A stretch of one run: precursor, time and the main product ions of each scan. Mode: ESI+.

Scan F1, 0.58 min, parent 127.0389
127.0391 100
84.9593 18
120.9678 10
98.9777 5
81.0336 5
109.0642 5
84.9424 4
102.9732 4

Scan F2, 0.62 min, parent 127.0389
127.0400 100
84.9591 33
105.0202 8
98.9774 6
112.0399 5
108.0445 4
102.9728 4
85.9470 3

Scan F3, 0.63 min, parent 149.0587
149.0599 100
105.0367 8
125.0257 7
97.9699 7
102.0527 7
113.0257 7
104.0530 6
117.9817 6
131.0237 5
129.9814 5
132.0421 5
112.0799 5
122.0196 4
137.0397 4
146.0289 4
91.0513 3
130.0841 3

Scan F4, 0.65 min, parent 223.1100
176.1068 100
120.0794 22
158.0985 15
199.1400 8
177.1052 8
119.0735 7
117.0580 6
95.0502 4
177.0141 4
217.0685 4
97.0810 4
202.0045 4
159.0972 4
121.0820 4
160.0848 4
97.9650 3
140.9972 3
157.9747 3
211.0383 3
158.0610 3
118.0571 3
197.9820 3
119.0567 3
131.0480 3
144.0760 3
206.9891 3
131.0833 2
181.1018 2

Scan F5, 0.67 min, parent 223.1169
176.1082 100
158.0990 15
177.1090 14
119.0721 10
120.0813 9
121.0791 4
111.0880 3
134.0564 3
201.9418 3
198.9685 3
117.0653 3
201.1221 3
176.7849 3
207.1610 3
176.0429 2
176.0784 2
121.0647 2
132.0826 2
146.0961 2
162.0260 2
173.9456 2
221.0958 2
159.9603 2
218.1317 2
118.0542 2
141.0693 2
207.0595 2
148.9649 2

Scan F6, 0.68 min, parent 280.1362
136.0750 100
116.0701 46
150.0566 30
104.0490 18
133.0320 16
137.0741 9
262.0747 9
243.0430 8
214.9975 7
93.0613 7
250.9342 7
95.0847 7
203.0863 7
116.0353 7
143.1075 7
86.0937 6
163.1106 6
123.0311 6
261.1578 6
134.0342 5
260.1439 5
120.0519 5
121.0629 5
136.0487 5
245.2255 5
121.0994 5
237.0636 5
147.0417 5

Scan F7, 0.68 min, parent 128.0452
128.0443 100
110.0582 24
126.0472 24
114.0304 23
114.9683 21
82.0505 15

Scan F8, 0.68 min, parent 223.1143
176.1067 100
158.0953 13
177.1115 9
119.0731 7
120.0804 7
129.0648 3
143.0732 3
131.0491 3
132.0789 3
98.0602 2
107.0482 2
131.0880 2
167.1189 2
216.9874 2
127.0416 2
159.0968 2
176.0699 2
128.0556 2
132.0386 2
134.0960 2
194.0988 2
130.0564 1
136.0245 1
194.9997 1
153.0574 1
118.0456 1
176.0474 1
141.1025 1

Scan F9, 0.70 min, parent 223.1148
176.1068 100
158.0954 13
119.0738 11
120.0804 11
121.0848 8
223.1147 8
177.1128 7
118.0650 5
146.0508 4
117.0679 4
132.0810 3
113.9591 3
91.0538 3
166.9827 3
153.0159 3
156.0850 3
105.0344 2
131.0702 2
143.0697 2
136.9138 2
146.0306 2
159.0906 2
160.0671 2
179.1208 2
121.0654 2
141.0648 2
158.0488 2
178.0573 2

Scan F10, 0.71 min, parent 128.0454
98.9630 100
111.0779 90
84.9555 76
83.0462 72
103.9539 72

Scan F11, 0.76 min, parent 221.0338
176.1077 100
118.0658 22
193.0134 11
120.0828 10
215.0561 10
123.0432 9
158.1000 9
170.0569 9
161.0390 9
113.0178 8
121.0328 8
119.0681 7
147.1161 7
190.9996 7
180.9850 7
189.0032 7
177.0950 7
119.9971 6

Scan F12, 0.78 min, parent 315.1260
149.0589 100
105.0320 14
150.0648 13
292.0005 8
303.1909 6
228.9498 6
97.0969 6
149.1316 6
243.0082 5
273.1446 5
151.0083 5
181.0960 5
255.1166 5
102.0934 4
169.0335 4
182.0762 4
218.9949 4
291.0587 4
212.8676 4
229.9414 4
161.9868 3
261.0296 3
151.0620 3
229.9015 3
250.0224 3

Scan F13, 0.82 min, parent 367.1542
365.1399 100
229.0986 20
205.0187 15
339.2171 12
192.0724 11
256.9678 11
172.0699 10
188.0684 9
246.8788 9
258.8513 9
283.9759 9
155.0810 9
170.1246 9
251.0814 9
116.0697 8
121.1047 8
230.1032 7
251.1569 7
126.0917 7
200.1026 7
172.0941 7
209.0450 7
258.1215 6
307.1314 6
338.0672 6
181.0266 6
303.1147 6
320.8970 6

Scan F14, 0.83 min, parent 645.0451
441.1821 100
535.9070 73
337.1035 68
641.4984 68
75.0432 64
374.9595 61
380.0801 61
282.9649 59
290.1270 57
251.0895 55
631.8715 55
571.5092 52
616.8619 52
303.9304 50
319.1951 50
529.7032 50
138.0515 48
210.0488 48
353.9435 48
457.9351 48
580.1487 48
413.0572 45
293.9735 43
460.9281 43
468.8283 43
496.4998 43
446.2564 39
485.6756 39

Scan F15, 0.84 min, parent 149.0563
149.0602 100
105.0351 12
88.0113 8
83.9771 6
131.0701 6
113.9661 5
84.0460 5
130.0520 4
139.0353 4
131.9952 4
130.0876 3
106.0298 3

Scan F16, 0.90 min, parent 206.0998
188.0702 100
146.0599 36
118.0641 9
189.0744 9
144.0813 8
159.0929 7
132.0815 5
130.0652 3
115.0541 3
143.0742 3
142.0660 3
170.0608 3
206.0963 2
117.0565 2
147.0625 1
160.0756 1
144.0420 1
190.0808 1
116.0544 1
148.0105 1

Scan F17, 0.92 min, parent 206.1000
188.0705 100
146.0595 38
144.0805 15
118.0653 14
189.0741 11
159.0929 8
170.0603 8
147.0653 6
132.0803 4
143.0708 3
142.0656 3
130.0665 3
117.0567 2
190.0783 1
144.0388 1
137.9992 1
145.0843 1
182.0310 1

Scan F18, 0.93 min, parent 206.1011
188.0707 100
146.0605 28
189.0741 14
118.0656 9
159.0905 5
143.0705 5
132.0819 4
144.0797 4
147.0628 3
170.0612 2
105.0349 2
142.0666 2
145.0853 1
117.0560 1
160.0748 1
206.0973 1
130.0621 1
115.0568 1

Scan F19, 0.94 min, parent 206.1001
188.0710 100
146.0597 27
189.0757 10
118.0646 10
144.0807 5
159.0924 5
132.0818 4
130.0646 3
142.0664 3
143.0733 2
170.0614 2
188.0333 2
206.1001 1
147.0613 1
131.0684 1
115.0521 1

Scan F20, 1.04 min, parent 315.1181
149.0600 100
105.0349 22
118.9465 7
189.1597 7
282.1696 7
129.1006 6
256.9139 6
261.0654 6
192.0292 5
281.1387 5
268.9470 5
269.9211 5
273.0987 5
136.9249 5
213.0378 5
247.0790 5
269.1872 5
277.9758 5
90.9773 4
160.0573 4
208.0218 4
250.9319 4
298.0683 4
205.0118 4
265.9710 4
285.0424 4
281.2069 4
257.0546 4

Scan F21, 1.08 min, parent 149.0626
105.0315 100
130.0877 45
103.0180 28
146.0332 24
132.0033 20
102.0517 18
102.9712 18
136.9346 16
125.0015 15
103.0536 14
126.0346 14
95.0486 11

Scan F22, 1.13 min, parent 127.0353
127.0388 100
102.9701 11
84.9577 7
108.0460 6
109.1032 3
125.0204 3
82.0649 3
81.0319 2
84.9300 2

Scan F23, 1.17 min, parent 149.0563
149.0594 100
105.0315 16
109.9989 8
138.0242 8
138.9832 7
147.0411 7
126.9997 7
86.0322 6
136.9987 6
130.0075 5
102.0512 5
132.0996 5
97.9892 4
98.9866 4
84.0409 4
132.0054 4

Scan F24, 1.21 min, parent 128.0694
128.0708 100
102.9686 32
83.0489 28

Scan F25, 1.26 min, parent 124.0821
101.0238 100
84.9614 81
79.0534 67

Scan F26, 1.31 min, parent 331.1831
149.0588 100
105.0318 17
189.1307 12
279.9488 10
245.9911 8
150.0606 7
188.1371 7
205.0396 7
140.0201 7
264.9537 6
329.2012 6
313.2730 6
234.0335 6
238.0673 6
149.0281 5
230.1635 5
315.1191 4
188.1130 4
313.1665 4
177.0197 4
191.9749 4
235.9214 4
310.0277 4
313.1281 4
311.0675 3

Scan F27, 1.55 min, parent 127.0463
84.9585 100
102.9662 27
81.0328 23
81.0684 21
116.9711 20

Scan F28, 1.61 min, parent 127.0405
127.0379 100
84.9586 56
81.0334 6
108.0445 6
115.0315 5
80.9925 4
80.0499 3
109.0246 3
120.9780 3
118.0348 3

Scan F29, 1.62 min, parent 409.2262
215.1376 100
312.1931 81
126.0544 65
195.1146 20
167.1158 19
313.1868 19
98.0595 18
151.1234 15
175.1831 13
216.1407 13
295.0421 13
339.2200 13
289.9999 12
314.2450 12
246.1004 11
385.9181 10
307.9913 10
313.1462 9
345.0663 9
245.9134 9
359.2478 9
395.4780 9
200.9935 8
207.0991 8
131.9727 8
232.9207 8
363.2262 8
147.0275 7

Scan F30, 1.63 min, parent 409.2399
409.2444 100
312.1934 53
215.1414 32
195.1126 14
313.1936 10
126.0543 9
228.0473 7
371.8430 6
295.1236 6
168.1251 5
407.1770 5
339.9775 5
272.1734 4
407.2163 4
266.1638 4
291.0103 4
162.1014 4
329.2044 4
208.1644 3
284.1049 3
385.9374 3
401.9502 3
312.1398 3
393.2351 3
286.1011 3

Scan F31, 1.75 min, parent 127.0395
127.0391 100
84.9589 34
102.9713 6
82.0357 3
86.9407 2
85.0618 2
108.0387 2

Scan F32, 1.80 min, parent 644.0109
644.0080 100
338.9826 11
540.0186 8
455.0548 8
472.0157 8
304.1939 7
274.0949 7
552.9187 6
409.1472 6
568.2469 6
513.9647 6
407.0084 5
528.8416 5
611.3113 5
207.0765 5
461.4526 5
607.0898 5
641.6551 5
616.0930 5
370.9043 4
467.8708 4
557.3184 4
145.0495 4
228.9132 4
499.9232 4
602.0295 4
344.1072 4
641.0123 4

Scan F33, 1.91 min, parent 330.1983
149.0597 100
86.0947 34
183.1514 22
211.1465 21
274.1519 18
105.0362 16
248.0497 13
261.9690 13
225.1290 12
321.6837 11
280.0351 10
309.9295 10
95.0589 10
156.0804 10
299.1357 9
150.0681 9
151.9748 9
171.9505 9
186.9859 9
98.0590 9
285.1746 9
292.1061 8
112.0472 8
120.0791 8
211.0949 8
263.0562 8
330.2030 8
195.1058 8

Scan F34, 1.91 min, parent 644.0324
641.0074 100
602.0176 68
254.0323 66
243.0820 61
326.7724 61
480.4860 61
298.9550 57
308.9117 57
567.5519 55
354.6554 52
324.0316 50
487.8749 50
569.7487 50
395.9652 48
535.0832 48
581.1900 48
620.2794 48
370.9753 43
527.9824 43
601.1570 43
264.0325 41
293.8358 41
300.9261 41
342.8700 41
387.9720 41
417.1514 41
623.0137 41
317.7750 36

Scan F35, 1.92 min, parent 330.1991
149.0599 100
86.0958 68
274.1573 53
211.1463 35
156.0761 28
110.0725 26
126.0541 25
183.1545 20
299.8047 20
169.1313 19
274.7883 16
222.9486 16
215.1329 15
278.0063 13
103.0485 13
257.0962 13
263.0853 12
181.1372 11
243.9387 11
322.1635 11
198.0316 11
199.0513 11
280.0372 11
256.1396 10
265.1557 10
177.0092 10
221.0656 9
99.9882 9

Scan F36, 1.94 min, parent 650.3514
337.1021 100
650.3516 28
338.1077 18
579.3088 14
425.0437 12
631.2783 12
358.1200 10
263.1810 10
487.9306 10
481.7074 9
284.1716 9
368.2169 9
491.0533 9
263.8310 8
353.2144 8
354.3678 8
573.4627 8
550.9119 8
98.0606 8
346.0239 8
422.8346 8
138.0556 7
638.8486 7
647.3240 7
187.1123 7
203.1091 7
226.9422 7
117.0700 7

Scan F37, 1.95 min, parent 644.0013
379.0227 100
245.0222 95
315.0869 73
338.1065 73
354.4081 73
276.9994 71
344.0301 71
419.0180 71
458.4218 71
535.8391 68
518.3681 66
301.0298 59
415.0732 59
622.0220 59
181.0959 56
408.9354 56
464.2026 56
284.1606 54
286.0975 54
529.9224 54
149.0624 51
468.8308 51
499.4763 51
504.6036 51
527.2863 51
553.6968 51
562.9021 49
568.0818 49

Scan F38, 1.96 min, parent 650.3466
337.1046 100
338.1048 28
284.1599 24
531.0682 15
351.0067 13
590.8082 13
398.1646 12
518.1358 12
465.2440 12
327.4018 11
389.8482 10
265.0923 10
395.9073 10
144.0646 9
167.1121 9
237.9936 9
549.5710 9
483.0392 8
442.4446 7
650.3390 7
507.5504 7
593.5820 7
477.9881 7
338.0055 6
345.0045 6
364.0135 6
375.3088 6
469.8000 6

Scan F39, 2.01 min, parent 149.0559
149.0585 100
105.0354 12
108.0279 7
84.9607 6
97.9691 6
135.0507 5
79.0176 5
95.0472 4
122.0205 4

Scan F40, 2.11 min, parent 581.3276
581.3301 100
169.0990 18
532.5032 15
552.9299 13
298.1779 13
341.3579 12
446.9368 12
204.0887 12
537.8016 12
230.9790 11
466.2631 11
217.1188 10
266.1440 10
488.5619 10
294.1781 10
330.3951 9
520.0111 9
267.1428 9
295.1781 9
336.1100 9
337.0982 9
346.9586 9
364.9088 9
126.0532 8
218.0325 8
265.1463 8
371.9994 8
395.2320 8

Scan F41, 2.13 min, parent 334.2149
149.0575 100
334.2178 80
147.0446 66
150.0651 46
204.1021 41
205.1014 35
148.0406 23
318.1929 18
201.0571 18
312.9834 16
106.0532 15
266.0390 15
160.0732 14
153.0268 12
296.8023 12
325.1747 12
216.9905 11
265.0032 11
120.0666 11
192.1031 11
273.9936 11
245.0399 10
123.0768 10
199.0439 10
171.1474 9
124.9943 9
300.9126 9
202.9802 8

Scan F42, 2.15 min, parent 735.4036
735.4045 100
371.1924 70
169.0973 21
274.1442 13
169.1324 13
372.1971 10
337.2103 8
294.1807 8
664.3703 8
463.1588 7
266.1845 6
329.9582 6
622.0203 6
285.0178 6
167.1165 5
518.0219 5
654.5172 5
365.2178 5
314.1713 5
525.4996 5
586.0004 5
145.0508 5
622.0534 5
692.4322 5
554.0297 5
590.8825 5
668.3923 5
266.1407 4

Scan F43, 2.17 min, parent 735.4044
735.4058 100
371.1933 91
266.1484 20
372.1998 19
169.0974 18
274.1370 15
275.1453 13
365.2216 9
506.2500 8
526.9346 8
177.0871 8
340.9519 7
167.1203 7
204.0870 7
589.9750 7
371.1436 6
267.1894 6
337.2155 6
374.2087 6
567.3242 6
397.9351 6
493.5925 6
580.4143 6
665.3806 6
642.7784 6
127.0497 5
365.9619 5
607.1648 5

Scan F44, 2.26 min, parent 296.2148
296.2140 100
98.0952 17
158.1181 12
166.0854 7
211.0182 5
284.0125 5
109.0987 5
168.1004 5
189.0485 5
238.1787 5
239.0462 5
105.0318 4
141.0089 4
256.1183 4
253.8890 4
104.0530 4
137.1237 4
177.0168 4
88.0795 4
136.0184 4
195.0384 4
178.0218 4
236.0986 4
140.1416 4
154.9292 4
207.1284 4
85.0276 3
151.9903 3

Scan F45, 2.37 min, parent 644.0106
641.0058 100
296.1262 80
539.0742 69
368.8652 65
417.0078 65
516.2772 65
208.0005 61
377.0632 59
215.1406 55
355.0188 55
501.2087 55
341.9988 53
584.4194 53
425.2840 51
566.6432 51
445.5197 49
532.8980 49
641.5094 49
184.9336 47
461.0493 47
354.8406 45
486.9752 45
623.0958 45
168.0623 43
188.0284 43
337.1040 43
427.2267 43
414.2471 39

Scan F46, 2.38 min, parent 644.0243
579.2130 100
204.0892 91
387.1888 81
579.7807 75
481.6748 62
215.1399 60
346.0232 57
613.6854 53
344.9279 51
494.5684 51
554.6473 51
168.0381 49
522.5652 49
622.3334 49
438.1720 47
503.0366 47
641.3582 47
174.0595 45
191.9577 45
380.2315 45
563.8833 45
181.0281 43
216.1445 43
427.3244 43
440.0272 43
609.0914 43
83.0211 42
117.9247 42

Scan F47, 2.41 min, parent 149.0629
149.0610 100
119.0131 10
132.0076 9
123.9820 9
120.0783 7
122.0183 7
105.0315 6

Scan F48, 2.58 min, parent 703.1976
162.0562 100
190.0532 27
703.1999 26
667.1700 12
208.0546 11
334.0864 10
643.9930 10
127.0384 10
316.0770 9
541.1320 9
191.0526 8
505.1145 7
441.9806 7
305.0824 7
370.1239 7
209.0620 6
286.0049 6
513.1320 6
284.9927 6
133.0700 6
163.0679 6
352.1297 6
226.9572 6
465.9406 6
154.0543 5
245.0555 5
458.2081 5
270.0638 5

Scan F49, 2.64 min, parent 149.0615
149.0600 100
105.0299 14
130.0870 11
139.0806 10
115.9973 8

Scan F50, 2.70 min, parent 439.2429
147.0443 100
439.2460 96
292.2048 75
204.1014 65
293.2024 24
275.1756 22
148.0466 20
221.1310 16
274.1952 13
119.0472 12
129.1368 10
399.9884 7
422.1618 7
421.2267 6
357.8140 6
353.0416 6
273.9930 6
292.1356 6
395.1110 6
398.8876 6
436.2604 6
437.0817 6
203.1251 6
417.0882 6
323.0944 5
399.9215 5
423.1684 5
272.9157 5

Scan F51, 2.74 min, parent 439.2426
292.2026 100
147.0443 99
439.2437 85
204.1017 52
275.1750 19
119.0488 17
203.1185 15
148.0530 13
422.1578 13
323.0902 10
201.0591 9
293.2038 9
205.1084 9
221.1279 8
421.2069 6
274.1919 5
263.0708 5
256.0614 5
394.1602 4
423.1626 4
318.1844 4
324.1008 4
292.1430 3
294.2088 3
424.1563 3
337.0990 3
226.0536 3
281.0120 3

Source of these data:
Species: Homo sapiens
Acquired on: impact
Extract: ethanol-water (9:1)
Time: day 12
Material: feces
Method: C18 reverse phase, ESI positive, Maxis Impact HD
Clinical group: healthy
Project: Malawi Legume Study
Tags: Stool, metabolomics
